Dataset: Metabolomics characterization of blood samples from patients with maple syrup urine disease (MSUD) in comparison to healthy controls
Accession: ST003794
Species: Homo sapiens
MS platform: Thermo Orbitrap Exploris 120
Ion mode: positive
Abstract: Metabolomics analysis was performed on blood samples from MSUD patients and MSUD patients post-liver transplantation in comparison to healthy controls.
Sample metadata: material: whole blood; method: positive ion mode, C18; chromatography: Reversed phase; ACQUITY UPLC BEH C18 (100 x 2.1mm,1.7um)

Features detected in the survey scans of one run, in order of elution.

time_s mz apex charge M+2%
443 326.832 1.3e6 - -
443 516.294 1.2e6 - -
443 216.922 1.2e6 - -
443 154.880 1.2e6 - -
443 270.797 1.2e6 - -
443 167.922 1.0e6 - -
443 768.490 9.7e5 - -
443 607.390 9.5e5 - -
443 449.543 8.4e5 - -
443 491.660 8.4e5 - -
443 435.344 8.4e5 - -
443 453.208 8.0e5 - -
443 764.572 9.6e6 1 15
443 98.919 8.0e6 - -
443 82.945 7.1e6 - -
443 685.434 6.7e6 1 12
443 750.558 6.3e6 1 -
443 764.535 2.7e6 1 -
443 106.951 2.1e6 - -
443 212.839 2.0e6 - -
443 355.774 1.2e6 - -
443 84.096 1.1e6 - -
443 481.349 9.4e5 - -
443 206.894 8.6e5 - -
443 224.892 7.9e5 - -
444 102.124 2.1e6 - -
444 198.862 1.4e6 - -
444 301.810 1.0e6 - -
444 269.201 8.5e5 - -
444 297.816 2.3e6 - -
444 241.855 2.1e6 - -
444 214.836 2.1e6 - -
444 222.868 1.5e6 - -
444 357.772 1.5e6 - -
444 433.701 1.3e6 - -
444 224.865 1.3e6 - -
444 747.510 1.3e6 - -
444 400.764 1.3e6 - -
444 330.753 1.2e6 - -
444 387.234 1.2e6 - -
444 317.193 1.1e6 - -
444 332.750 1.0e6 - -
444 320.154 9.8e5 - -
444 458.723 9.2e5 - -
444 384.790 9.2e5 - -
444 507.634 8.7e5 - -
444 254.815 8.4e5 - -
444 268.874 8.4e5 - -
444 274.791 8.2e5 - -
445 239.858 2.8e6 - -
445 246.139 2.1e6 - -
445 172.851 1.5e6 - -
445 371.749 1.4e6 - -
445 342.806 1.2e6 - -
445 420.659 1.1e6 - -
445 493.364 1.0e6 - -
445 388.711 9.4e5 - -
445 102.137 9.0e5 - -
445 416.738 8.7e5 - -
445 464.640 8.6e5 - -
445 525.287 8.4e5 - -
445 83.047 2.5e6 - -
445 431.704 1.5e6 - -
445 232.896 1.3e6 - -
445 238.841 1.2e6 - -
445 248.870 1.0e6 - -
445 429.707 9.9e5 - -
446 107.967 9.2e6 - -
446 315.787 2.7e6 - -
446 317.114 1.7e6 - -
446 116.891 1.6e6 - -
446 196.865 1.3e6 - -
446 282.364 1.2e6 - -
446 89.071 1.0e6 - -
446 505.636 1.0e6 - -
446 123.941 6.4e6 - -
446 181.899 3.0e6 - -
446 79.990 2.8e6 - -
446 313.790 2.5e6 - -
446 255.832 2.2e6 - -
446 272.794 1.8e6 - -
446 257.829 1.8e6 - -
446 130.086 1.8e6 - -
446 286.771 1.5e6 - -
446 340.809 1.5e6 - -
446 172.956 1.3e6 - -
446 346.727 1.3e6 - -
446 398.767 1.3e6 - -
446 406.682 1.2e6 - -
446 225.881 1.1e6 - -
446 362.700 1.1e6 - -
446 382.793 1.0e6 - -
446 298.824 9.4e5 - -
446 449.675 9.1e5 - -
446 463.652 8.5e5 - -
447 139.915 8.3e6 - -
447 299.813 2.6e6 - -
447 170.854 1.7e6 - -
447 148.097 1.7e6 - -
447 282.850 1.4e6 - -
447 317.784 1.2e6 - -
447 391.716 1.0e6 - -
447 273.802 9.7e5 - -
447 489.663 9.1e5 - -
447 246.784 8.7e5 - -
447 445.680 8.5e5 - -
447 114.893 8.7e6 - -
447 150.112 4.5e6 - -
447 122.925 2.8e6 - -
447 389.719 1.5e6 - -
447 447.678 1.3e6 - -
447 333.758 1.1e6 - -
447 112.062 1.0e6 - -
447 364.698 8.7e5 - -
447 458.419 8.6e5 - -
447 456.725 8.6e5 - -
447 113.107 8.0e6 - -
447 288.768 1.9e6 - -
447 129.102 1.9e6 - -
447 267.185 1.9e6 - -
447 331.761 1.9e6 - -
447 106.086 1.8e6 - -
447 197.873 1.7e6 - -
447 141.913 1.4e6 - -
447 230.810 1.4e6 - -
447 304.742 1.4e6 - -
447 290.765 1.3e6 - -
447 118.086 1.3e6 - -
447 111.020 1.3e6 - -
447 228.813 1.2e6 - -
447 271.805 1.2e6 - -
447 404.685 1.1e6 - -
447 306.739 1.0e6 - -
447 302.745 9.8e5 - -
447 136.062 9.6e5 - -
447 474.696 9.3e5 - -
447 387.722 8.5e5 - -
448 141.113 5.9e6 - -
448 319.151 4.9e6 - -
448 134.071 4.1e6 - -
448 97.065 2.3e6 - -
448 184.169 2.3e6 - -
448 84.096 1.2e6 - -
448 127.073 1.2e6 - -
448 207.099 1.2e6 - -
448 329.764 1.1e6 - -
448 227.175 1.1e6 - -
448 167.154 8.3e5 - -
448 224.200 8.1e5 - -
448 114.091 1.3e7 1 -
448 254.247 8.6e6 1 -
448 311.313 8.0e6 1 -
448 88.076 7.1e6 - -
448 563.550 4.5e6 - -
448 95.086 4.4e6 - -
448 245.226 4.3e6 1 -
448 198.185 3.3e6 - -
448 226.216 2.6e6 - -
448 74.061 2.5e6 - -
448 109.101 2.4e6 - -
448 156.138 1.8e6 - -
448 119.086 1.7e6 - -
448 240.232 1.7e6 - -
448 283.151 1.6e6 - -
448 70.569 1.2e6 - -
448 125.096 1.2e6 - -
448 562.537 9.7e5 - -
448 191.179 8.8e5 - -
448 70.570 7.9e5 - -
449 247.242 6.9e6 1 -
449 83.086 6.2e6 - -
449 228.232 2.1e6 - -
449 170.154 1.9e6 - -
449 135.117 1.6e6 - -
449 391.229 1.5e6 - -
449 150.027 1.2e6 - -
449 280.162 1.2e6 - -
449 158.154 9.2e5 - -
449 369.351 9.1e5 - -
449 187.126 8.8e5 - -
449 397.279 8.0e6 1 -
449 455.320 4.8e6 - -
449 83.061 3.8e6 - -
449 85.102 3.2e6 - -
449 114.074 1.8e6 - -
449 149.132 1.6e6 - -
449 293.283 1.5e6 - -
449 339.345 1.4e6 - -
449 98.984 1.0e6 - -
450 100.076 2.2e6 - -
450 79.076 1.8e6 - -
450 217.996 1.4e6 - -
450 772.584 1.1e6 - -
450 81.053 2.0e6 - -
450 85.078 1.9e6 - -
450 766.594 1.8e6 - -
450 282.197 1.0e6 - -
450 268.263 9.5e5 - -
451 74.033 8.2e6 - -
451 103.112 7.7e6 - -
451 303.165 3.3e6 - -
451 266.705 3.0e6 - -
451 495.352 2.4e6 - -
451 621.497 6.7e6 1 63
451 456.307 2.7e6 - -
451 401.258 2.2e6 - -
452 367.243 8.1e6 - -
452 427.301 5.7e6 - -
452 399.261 4.3e6 - -
452 365.228 4.1e6 - -
452 619.480 3.9e6 1 -
452 206.087 3.4e6 - -
452 392.282 3.0e6 - -
452 460.339 2.9e6 - -
452 390.772 2.7e6 - -
452 272.977 2.6e6 - -
452 408.270 1.0e7 1 -
452 214.167 9.9e6 2 -
452 401.284 9.8e6 - -
452 293.005 8.7e6 - -
452 247.113 7.5e6 - -
452 169.026 7.0e6 - -
452 266.203 5.8e6 - -
452 292.009 4.5e6 - -
452 126.999 4.5e6 - -
452 400.264 4.1e6 - -
452 281.980 4.0e6 - -
452 199.048 3.4e6 - -
452 446.173 2.9e6 - -
452 444.987 2.6e6 - -
452 84.067 2.5e6 - -
452 183.080 2.2e6 - -
452 211.049 1.9e6 - -
453 340.224 1.3e7 - -
453 186.036 8.2e6 - -
453 194.653 6.1e6 - -
453 161.041 4.3e6 - -
453 444.176 4.2e6 - -
453 398.266 4.1e6 - -
453 176.032 4.0e6 - -
453 218.079 3.6e6 - -
453 322.005 3.1e6 - -
453 504.233 2.6e6 - -
453 341.209 2.6e6 - -
453 324.002 2.6e6 - -
453 185.034 2.5e6 - -
453 363.285 2.5e6 - -
453 375.922 2.4e6 - -
453 446.984 2.4e6 - -
453 411.313 1.9e6 - -
453 215.166 1.7e6 - -
453 402.278 1.3e7 1 -
453 314.017 1.3e7 1 -
453 282.976 1.1e7 1 31
453 280.978 1.1e7 - -
453 170.023 8.6e6 - -
453 205.928 6.3e6 - -
453 342.221 6.2e6 - -
453 273.974 6.1e6 - -
453 192.646 6.1e6 - -
453 418.970 6.0e6 - -
453 241.123 5.3e6 - -
453 277.952 4.6e6 - -
453 163.035 4.4e6 - -
453 302.007 4.2e6 - -
453 262.949 3.1e6 - -
453 312.035 2.7e6 - -
453 343.033 2.5e6 - -
453 385.245 1.8e6 - -
454 236.926 1.4e7 - -
454 291.007 1.2e7 - -
454 294.986 1.2e7 1 -
454 400.934 1.2e7 - -
454 417.968 1.1e7 - -
454 402.931 1.0e7 1 35
454 438.996 1.0e7 - -
454 186.027 7.8e6 - -
454 398.937 7.7e6 - -
454 440.994 7.6e6 1 34
454 298.980 7.0e6 - -
454 119.988 6.6e6 - -
454 436.999 6.2e6 - -
454 224.089 6.2e6 - -
454 274.988 5.5e6 - -
454 200.043 5.3e6 - -
454 379.235 5.2e6 - -
454 237.927 4.3e6 - -
454 399.938 4.0e6 - -
454 335.045 4.0e6 - -
454 221.071 3.8e6 - -
454 273.967 3.7e6 - -
454 216.063 3.6e6 - -
454 324.046 3.6e6 - -
454 281.998 3.0e6 - -
454 254.936 3.0e6 - -
454 358.888 2.9e6 - -
454 119.011 2.8e6 - -
454 264.965 2.8e6 - -
454 271.970 2.4e6 - -
454 358.235 2.2e6 - -
454 425.957 2.2e6 - -
454 378.248 1.9e6 - -
454 259.951 1.9e6 - -
454 226.092 1.7e6 - -
454 205.058 1.3e7 - -
454 234.929 1.0e7 - -
454 145.001 1.0e7 - -
454 104.061 9.5e6 - -
454 340.206 9.3e6 - -
454 144.004 8.4e6 - -
454 439.998 6.2e6 - -
454 246.023 6.1e6 - -
454 423.960 6.1e6 - -
454 339.211 6.1e6 - -
454 238.923 5.9e6 - -
454 401.936 5.5e6 - -
454 441.308 5.3e6 1 -
454 224.960 4.8e6 - -
454 377.918 4.4e6 - -
454 310.038 4.4e6 - -
454 415.292 3.8e6 - -
454 361.906 3.8e6 - -
454 205.066 3.7e6 - -
454 357.911 3.5e6 - -
454 275.955 3.3e6 - -
454 367.939 3.1e6 - -
454 305.015 3.0e6 - -
454 438.000 2.9e6 - -
454 265.942 2.9e6 - -
454 248.020 2.9e6 - -
454 442.160 2.8e6 - -
454 341.036 2.7e6 - -
454 195.155 2.6e6 - -
454 185.066 2.2e6 - -
454 445.178 2.2e6 - -
454 239.125 1.1e7 - -
454 261.948 8.9e6 - -
454 219.074 7.8e6 - -
454 203.931 6.9e6 - -
454 181.065 6.1e6 - -
454 272.990 5.0e6 - -
454 341.227 4.6e6 - -
454 359.908 4.3e6 - -
454 222.962 4.2e6 - -
454 340.877 4.1e6 - -
454 223.939 3.9e6 - -
454 262.968 3.6e6 - -
454 326.043 3.3e6 - -
454 300.009 3.3e6 - -
454 333.048 3.0e6 - -
454 228.989 2.9e6 - -
454 137.021 2.7e6 - -
454 158.022 2.6e6 - -
454 307.012 2.5e6 - -
454 429.994 2.5e6 - -
454 379.916 2.4e6 - -
455 271.977 1.0e7 - -
455 204.061 7.2e6 - -
455 197.079 5.5e6 - -
455 179.049 5.2e6 - -
455 221.942 4.1e6 - -
455 381.903 3.5e6 - -
455 401.999 3.1e6 - -
455 145.009 2.8e6 - -
455 369.937 8.0e6 - -
455 348.238 6.9e6 - -
455 371.934 4.8e6 - -
455 226.991 4.3e6 - -
455 223.094 4.2e6 - -
455 203.170 3.3e6 - -
455 198.061 2.7e6 - -
456 231.970 1.0e7 - -
456 213.960 1.0e7 - -
456 391.280 7.4e6 - -
456 225.144 7.3e6 - -
456 114.558 7.1e6 - -
456 297.043 6.7e6 - -
456 202.659 6.3e6 - -
456 233.968 6.2e6 - -
456 166.064 6.1e6 - -
456 410.310 6.1e6 - -
456 249.154 5.7e6 - -
456 251.001 5.7e6 - -
456 349.973 4.7e6 - -
456 172.934 4.6e6 - -
456 124.037 3.4e6 - -
456 302.037 3.1e6 - -
456 232.971 3.0e6 - -
456 411.313 2.8e6 - -
456 190.098 1.3e7 - -
456 301.036 8.2e6 - -
456 182.102 6.7e6 - -
456 282.005 6.1e6 - -
456 215.957 5.8e6 - -
456 244.175 5.3e6 - -
456 232.991 4.9e6 - -
456 351.971 4.6e6 - -
456 173.141 3.9e6 - -
456 141.059 3.8e6 - -
456 214.961 3.7e6 - -
